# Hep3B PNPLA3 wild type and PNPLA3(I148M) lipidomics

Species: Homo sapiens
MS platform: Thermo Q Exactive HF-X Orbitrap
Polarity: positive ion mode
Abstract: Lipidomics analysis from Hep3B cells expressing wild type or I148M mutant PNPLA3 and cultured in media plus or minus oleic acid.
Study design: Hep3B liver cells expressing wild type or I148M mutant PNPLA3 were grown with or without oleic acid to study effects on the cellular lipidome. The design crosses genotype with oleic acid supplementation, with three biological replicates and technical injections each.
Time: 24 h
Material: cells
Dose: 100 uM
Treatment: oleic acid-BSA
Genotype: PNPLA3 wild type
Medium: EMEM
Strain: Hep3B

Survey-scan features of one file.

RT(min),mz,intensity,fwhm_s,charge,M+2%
11.56,282.279,8.1e5,12,-,-
11.56,1448.053,6.5e5,7,-,-
11.57,816.551,2.1e6,7,-,-
11.57,880.590,1.9e6,8,1,-
11.57,802.605,1.2e6,12,-,-
11.57,227.070,1.1e6,16,-,-
11.57,1505.054,9.6e5,6,-,-
11.57,1447.028,8.0e5,5,-,-
11.58,1502.107,1.6e6,13,-,-
11.58,1458.052,1.6e6,7,1,-
11.58,863.562,1.2e6,6,-,-
11.58,1572.106,1.2e6,12,-,-
11.58,739.571,8.1e5,11,-,-
11.58,748.493,7.3e5,8,-,-
11.60,770.569,5.4e6,13,1,-
11.60,776.548,2.6e6,19,1,-
11.60,822.541,2.3e6,14,1,-
11.60,797.530,1.6e6,10,1,-
11.60,1596.119,1.0e6,8,1,-
11.60,784.191,8.0e5,9,-,-
11.60,1625.082,6.9e5,5,-,-
11.62,1527.118,3.8e6,11,1,-
11.62,1556.082,1.8e6,8,-,-
11.62,1530.071,1.1e6,9,1,-
11.63,816.590,4.0e6,14,1,-
11.63,1501.101,3.3e6,13,-,-
11.63,736.657,7.0e5,8,-,-
11.64,1484.067,4.7e6,5,1,36
11.64,1554.071,3.4e6,8,-,-
11.64,834.527,2.1e6,12,-,-
11.64,1510.073,1.2e6,11,-,-
11.64,729.525,1.1e6,8,-,-
11.66,764.520,5.1e6,9,1,-
11.66,846.600,3.6e6,9,1,-
11.66,656.524,2.3e6,8,1,-
11.66,796.524,1.7e6,19,-,-
11.66,770.508,1.3e6,6,-,-
11.66,1579.073,8.6e5,7,-,-
11.66,1536.100,6.2e5,5,-,-
11.67,802.559,1.3e6,10,-,-
11.67,864.571,1.1e6,15,1,-
11.67,1462.082,8.0e5,6,1,-
11.69,728.522,2.1e6,6,-,-
11.69,835.531,1.2e6,8,-,-
11.69,688.520,8.6e5,17,-,-
11.69,745.654,8.4e5,10,-,-
11.69,654.554,8.0e5,6,-,-
11.69,496.420,6.7e5,10,-,-
11.69,246.101,6.1e5,18,-,-
11.70,703.541,6.5e5,7,-,-
11.72,1495.143,1.8e6,17,1,-
11.72,1478.114,9.1e5,17,-,-
11.73,818.565,1.0e6,7,-,-
11.73,812.498,8.2e5,5,-,-
11.75,690.541,1.3e6,16,1,-
11.75,1509.231,1.0e6,8,-,-
11.75,1592.165,9.9e5,10,-,-
11.75,1565.145,9.2e5,7,-,-
11.75,760.616,6.8e5,5,-,-
11.76,1511.176,2.7e6,11,1,54
11.76,1473.157,1.8e6,8,1,49
11.76,1485.159,1.4e6,11,1,-
11.76,1504.131,1.4e6,14,1,41
11.76,797.650,1.3e6,21,-,-
11.76,615.535,1.2e6,6,-,-
11.78,1497.149,9.6e5,8,-,-
11.78,1554.147,8.1e5,11,-,-
11.78,571.461,6.8e5,11,-,-
11.79,826.558,4.1e6,13,-,-
11.79,1531.147,2.5e6,10,1,-
11.79,760.714,1.7e6,10,-,-
11.79,1561.189,1.1e6,10,-,-
11.79,892.588,1.0e6,6,-,-
11.81,1506.220,6.9e6,11,1,40
11.81,1537.192,3.6e6,13,1,62
11.81,759.700,3.1e6,11,-,-
11.81,798.653,9.0e5,9,-,-
11.81,1529.207,7.9e5,7,-,-
11.81,691.510,7.1e5,12,-,-
11.82,751.599,2.3e6,11,-,-
11.82,740.638,1.6e6,12,-,-
11.82,753.216,8.2e5,12,-,-
11.82,910.631,7.9e5,8,-,-
11.82,1593.168,7.6e5,15,-,-
11.83,1499.174,4.8e6,11,1,39
11.83,791.575,3.3e6,27,-,-
11.83,752.575,1.5e6,13,-,-
11.83,1560.175,6.6e5,10,-,-
11.85,749.579,7.5e6,17,1,-
11.85,1492.128,1.1e6,13,1,-
11.85,682.539,9.2e5,8,-,-
11.85,1562.198,7.7e5,11,-,-
11.87,1052.709,3.3e6,9,1,-
11.87,678.506,9.1e5,8,-,-
11.88,860.616,5.9e6,18,1,17
11.88,827.561,1.9e6,16,-,-
11.88,1569.162,9.0e5,5,-,-
11.88,753.992,7.9e5,9,-,-
11.89,830.566,2.6e6,18,1,-
11.89,1530.146,2.0e6,15,-,-
11.89,710.559,1.2e6,7,-,-
11.89,788.596,7.9e5,12,-,-
11.89,757.557,6.2e5,12,-,-
11.91,570.546,2.1e6,7,1,-
11.91,743.605,1.3e6,12,-,-
11.91,732.514,6.2e5,4,-,-
11.91,1555.151,5.7e5,6,-,-
11.92,843.580,9.2e5,14,-,-
11.92,742.497,6.3e5,6,-,-
11.94,818.605,3.5e6,27,1,70
11.94,601.518,2.9e6,10,1,-
11.94,339.289,2.1e6,10,-,-
11.94,1556.161,1.6e6,10,1,64
11.94,807.637,1.6e6,12,-,-
11.94,1563.205,1.4e6,13,1,-
11.94,852.573,1.2e6,18,-,-
11.94,1577.133,1.1e6,13,-,-
11.94,1488.097,9.2e5,15,1,-
11.94,1527.114,8.6e5,6,-,-
11.94,1594.174,6.3e5,6,-,-
11.95,744.544,5.6e6,12,1,-
11.95,1552.127,1.2e6,19,-,-
11.95,1525.192,9.7e5,10,1,-
11.95,849.559,5.7e5,31,-,-
11.97,341.305,1.5e6,9,-,-
11.97,1518.141,1.2e6,15,-,-
11.97,1508.067,8.6e5,7,1,-
11.97,803.578,8.6e5,4,-,-
11.97,778.599,6.0e5,8,-,-
11.97,1497.154,5.8e5,6,-,-
11.97,1582.178,5.7e5,10,-,-
11.98,1519.144,2.2e6,8,1,-
11.98,367.320,1.6e6,9,-,-
11.98,765.524,8.1e5,8,-,-
11.98,1533.072,8.0e5,5,-,-
11.98,340.292,6.4e5,3,-,-
12.00,625.519,3.9e6,9,1,-
12.00,1514.112,1.8e6,12,-,-
12.00,214.463,1.7e6,6,-,-
12.00,563.503,1.4e6,11,-,-
12.00,911.563,1.3e6,10,1,-
12.00,1551.120,1.1e6,13,-,-
12.00,1513.100,1.0e6,8,-,-
12.00,1526.110,1.0e6,21,-,-
12.00,468.389,8.2e5,12,-,-
12.00,632.524,7.8e5,13,-,-
12.00,1511.080,5.7e5,8,-,-
12.01,818.568,6.5e6,10,1,-
12.01,889.579,5.0e6,7,1,16
12.01,1578.141,1.1e6,13,1,-
12.01,1545.160,9.0e5,24,-,-
12.01,1558.082,7.0e5,6,-,-
12.03,930.605,1.8e6,7,1,-
12.03,1576.130,1.1e6,14,-,-
12.03,1602.145,6.2e5,8,-,-
12.03,748.535,5.6e5,9,-,-
12.04,1534.082,1.6e6,7,1,110
12.04,1560.098,1.6e6,9,1,60
12.04,772.667,1.6e6,18,-,-
12.04,810.530,1.1e6,25,-,-
12.04,1553.134,9.8e5,23,1,-
12.04,1550.112,8.9e5,13,-,-
12.04,1564.125,8.8e5,16,1,-
12.04,913.578,7.4e5,6,-,-
12.04,815.537,6.5e5,6,-,-
12.05,651.534,1.9e6,11,1,-
12.05,1515.118,1.8e6,10,-,-
12.05,1540.127,1.8e6,10,1,-
12.05,1521.156,1.2e6,19,1,-
12.05,654.553,8.2e5,4,-,-
12.05,1559.085,7.8e5,7,-,-
12.05,810.549,5.7e5,25,-,-
12.07,814.569,6.4e5,5,-,-
12.07,806.504,5.2e5,5,-,-
12.07,738.646,5.1e5,19,-,-
12.08,627.534,5.9e6,9,1,-
12.08,790.535,3.5e6,11,1,-
12.08,716.557,3.4e6,24,-,-
12.08,589.519,2.6e6,8,1,-
12.08,816.622,6.4e5,23,-,-
12.08,731.503,5.0e5,4,-,-
12.10,752.520,9.7e5,10,-,-
12.10,1498.084,8.5e5,7,1,104
12.11,692.558,3.8e6,19,1,-
12.11,1502.113,5.5e5,9,-,-
12.11,703.540,5.4e5,25,-,-
12.13,556.442,1.2e6,29,1,-
12.13,718.646,1.0e6,23,-,-
12.13,1522.082,9.1e5,8,1,-
12.13,754.586,8.1e5,8,-,-
12.13,645.497,5.7e5,25,-,-
12.14,668.618,4.0e6,8,1,14
12.14,713.655,2.8e6,10,1,18
12.14,776.516,1.7e6,5,-,-
12.14,1124.976,1.5e6,9,1,37
12.14,684.203,1.4e6,20,1,43
12.14,1332.078,1.0e6,7,1,-
12.14,1306.064,9.3e5,9,1,-
12.14,282.279,8.3e5,14,-,-
12.14,778.901,7.7e5,18,-,-
12.14,659.513,7.7e5,24,-,-
12.14,615.487,7.6e5,25,-,-
12.14,1370.093,7.1e5,9,1,-
12.14,766.344,6.8e5,18,-,-
12.14,639.534,6.4e5,7,-,-
12.14,704.631,6.4e5,26,-,-
12.14,730.682,6.2e5,10,-,-
12.14,1292.048,6.1e5,5,-,-
12.14,1318.064,6.0e5,5,-,-
12.14,583.511,5.7e5,9,-,-
12.14,1344.077,5.7e5,7,1,-
12.14,767.627,5.0e5,14,-,-
12.16,264.268,3.8e6,7,1,-
12.16,576.475,3.3e6,8,1,-
12.16,502.498,3.2e6,7,1,-
12.16,613.519,3.2e6,8,1,-
12.16,1076.032,1.5e6,5,1,-
12.16,1313.107,8.9e5,8,1,-
12.16,1527.117,8.6e5,10,1,-
12.16,582.509,8.3e5,13,-,-
12.16,1635.528,8.1e5,3,-,-
12.16,849.619,7.5e5,17,-,-
12.16,1508.064,5.8e5,4,-,-
12.16,740.642,5.4e5,12,-,-
12.17,582.556,3.6e6,7,1,11
12.17,694.565,6.0e5,11,-,-
12.17,673.529,5.0e5,11,-,-
12.18,717.560,1.5e6,21,-,-
12.18,482.405,1.3e6,26,-,-
12.18,890.655,7.6e5,8,1,-
12.18,1082.038,5.1e5,3,-,-
12.20,864.574,1.7e6,6,1,-
12.20,724.605,1.1e6,16,-,-
12.20,666.658,1.1e6,24,-,-
12.20,693.686,7.2e5,10,1,-
12.21,591.534,1.1e6,12,1,-
12.21,703.655,5.7e5,26,-,-
12.23,848.616,1.3e6,20,-,-
12.23,901.579,8.3e5,6,1,-
12.23,666.601,7.9e5,28,-,-
12.24,838.558,5.7e6,11,1,29
12.24,776.545,4.0e6,13,1,-
12.24,918.606,2.4e6,7,1,19
12.24,886.632,1.8e6,13,1,26
12.24,658.540,1.7e6,7,1,-
12.24,641.549,1.6e6,7,1,15
12.24,587.464,7.6e5,17,1,-
12.26,694.634,1.8e6,10,1,21
12.26,663.495,1.1e6,6,1,-
12.26,719.607,7.4e5,11,1,-
12.27,686.627,3.9e6,34,-,-
12.27,730.660,6.0e5,7,-,-
12.27,679.469,6.0e5,7,-,-
12.27,719.648,6.0e5,21,-,-
12.29,570.457,1.8e6,45,-,-
12.29,672.525,8.4e5,16,-,-
12.29,246.101,7.0e5,34,-,-
12.29,802.560,6.1e5,15,-,-
12.29,860.540,5.3e5,6,-,-
12.30,683.608,1.7e6,25,1,-
12.30,540.446,1.1e6,57,-,-
12.32,667.613,1.8e6,28,-,-
12.32,821.584,1.1e6,11,-,-
12.32,572.524,8.5e5,6,1,-
12.32,833.653,6.6e5,13,-,-
12.33,844.584,2.9e6,8,1,14
12.33,614.483,2.0e6,40,-,-
12.33,657.592,1.1e6,23,1,-
12.33,707.605,1.1e6,18,1,-
12.33,628.499,1.1e6,22,-,-
12.33,644.494,1.0e6,57,-,-
12.33,613.480,8.8e5,6,-,-
12.33,313.321,6.8e5,19,-,-
12.33,707.490,6.6e5,18,-,-
12.35,681.650,5.4e6,26,1,13
12.35,723.601,2.5e6,19,-,-
12.35,745.656,2.2e6,14,-,-
12.35,274.274,1.6e6,25,1,-
12.35,526.431,1.6e6,58,-,-
12.35,729.660,1.6e6,16,-,-
12.35,742.574,1.3e6,18,-,-
12.35,687.631,1.3e6,25,-,-
12.35,665.598,1.3e6,23,-,-
12.35,702.536,1.1e6,30,-,-
12.35,586.516,1.1e6,8,1,-
12.35,699.603,1.1e6,30,-,-
12.35,512.415,9.8e5,26,-,-
12.35,496.420,9.3e5,23,-,-
12.35,578.522,6.0e5,8,-,-
12.36,665.655,2.1e6,25,-,-
12.36,608.524,7.2e5,8,-,-
12.36,854.637,5.3e5,23,-,-
12.38,584.473,1.0e6,56,-,-
12.39,577.519,1.6e6,11,-,-
12.39,702.651,1.2e6,59,-,-
12.39,804.588,7.7e5,4,-,-
12.39,527.434,5.6e5,28,-,-
12.39,828.622,5.1e5,8,-,-
12.39,692.524,5.0e5,10,-,-
12.40,718.573,5.5e6,18,1,28
12.40,858.597,3.8e6,6,1,-
12.40,882.598,3.2e6,5,1,-
12.40,848.556,1.0e6,7,-,-
12.42,856.582,5.9e6,4,1,-
12.42,744.589,1.9e6,10,1,-
12.42,658.509,1.4e6,43,-,-
12.42,780.590,1.1e6,5,-,-
12.42,828.577,8.4e5,5,-,-
12.42,632.525,5.9e5,4,-,-
12.43,820.620,1.4e6,5,-,-
12.43,778.605,9.7e5,4,-,-
12.43,725.856,6.2e5,5,-,-
12.45,757.620,4.8e6,5,1,-
12.45,1568.160,3.1e6,4,1,-
12.45,1544.157,2.5e6,9,1,-
12.45,564.535,2.1e6,12,-,-
12.45,718.538,1.5e6,7,-,-
12.46,1516.130,2.4e6,7,1,85
12.48,1594.178,3.3e6,6,1,73
12.48,1502.117,2.4e6,4,1,-
12.48,655.565,2.4e6,4,-,-
12.48,1530.137,2.0e6,9,-,-
12.48,1506.142,2.0e6,5,-,-
12.48,1491.184,2.0e6,7,-,-
12.48,546.524,1.7e6,12,1,-
12.51,740.424,3.8e6,9,-,-
12.51,728.784,3.6e6,8,-,-
12.51,1151.364,2.4e6,6,-,-
12.51,302.794,1.6e6,8,-,-
12.52,760.689,7.3e6,5,-,-
12.52,761.965,2.4e6,9,-,-
12.52,1556.148,2.3e6,14,-,-
12.52,772.073,2.1e6,4,-,-
12.52,756.470,1.5e6,5,-,-
12.54,795.569,7.5e6,21,-,-
12.54,767.774,6.9e6,8,1,-
12.54,755.477,6.5e6,8,-,-
12.54,629.550,5.9e6,6,1,-
12.54,760.199,5.7e6,10,-,-
12.54,214.462,4.7e6,16,-,-
12.54,906.605,4.7e6,7,1,-
12.54,760.410,4.1e6,9,-,-
12.54,1650.158,1.7e6,4,-,-
12.55,1532.153,5.6e6,3,-,-
12.55,760.968,5.2e6,13,1,-
12.55,1900.452,3.1e6,4,-,-
12.55,798.540,2.0e6,12,-,-
12.56,760.184,5.2e6,10,1,-
12.56,1900.954,3.3e6,8,-,-
12.56,302.789,2.1e6,12,-,-
12.58,761.437,2.7e6,5,-,-
12.58,1543.146,2.4e6,11,-,-
12.59,1528.130,2.9e6,10,1,-
12.59,1545.161,1.9e6,10,-,-
12.61,771.572,2.6e6,9,-,-
12.62,651.534,4.0e6,9,-,-
12.65,652.538,2.7e6,8,-,-
12.67,692.523,6.0e6,9,1,-
12.68,786.982,2.8e6,8,-,-
12.68,787.193,2.4e6,13,-,-
12.68,1557.662,1.8e6,5,-,-
12.69,760.211,2.1e6,13,-,-
12.69,1952.986,2.0e6,4,-,-
12.69,1177.880,1.5e6,6,-,-
12.71,793.096,7.7e6,7,-,-
12.71,786.465,4.9e6,8,1,-
12.71,794.112,4.1e6,7,-,-
12.71,781.177,3.9e6,13,-,-
12.71,786.175,3.2e6,12,-,-
12.71,786.782,3.0e6,10,-,-
12.71,840.574,3.0e6,11,-,-
12.71,1190.891,2.3e6,3,-,-
12.71,791.616,1.9e6,8,-,-
12.72,214.464,4.2e6,16,-,-
12.72,1570.674,2.4e6,9,2,-
12.72,302.788,1.8e6,9,-,-
12.74,787.535,7.6e6,13,-,-
12.75,824.555,2.0e6,11,-,-
12.75,1622.207,1.5e6,6,-,-
12.75,631.567,1.4e6,4,-,-
12.77,786.196,4.5e6,12,-,-
12.77,787.024,2.9e6,9,-,-
12.77,788.521,2.8e6,13,-,-
12.77,841.579,1.9e6,4,-,-
12.78,882.606,6.4e6,6,1,-
12.78,786.489,6.4e6,10,1,-
12.78,757.622,6.3e6,12,1,-
12.78,606.553,3.2e6,6,-,-
12.78,814.559,2.0e6,14,-,-
12.78,719.502,1.5e6,4,-,-
12.79,820.585,7.7e6,8,1,26
12.79,1436.069,5.4e6,6,1,39
12.79,786.440,3.4e6,3,-,-
12.79,794.105,2.8e6,14,-,-
12.79,865.579,2.6e6,3,-,-
12.81,740.520,3.0e6,7,-,-
12.81,214.459,2.4e6,4,-,-
12.82,756.553,2.9e6,10,-,-
12.82,825.560,1.2e6,8,-,-
12.84,302.793,1.4e6,7,-,-
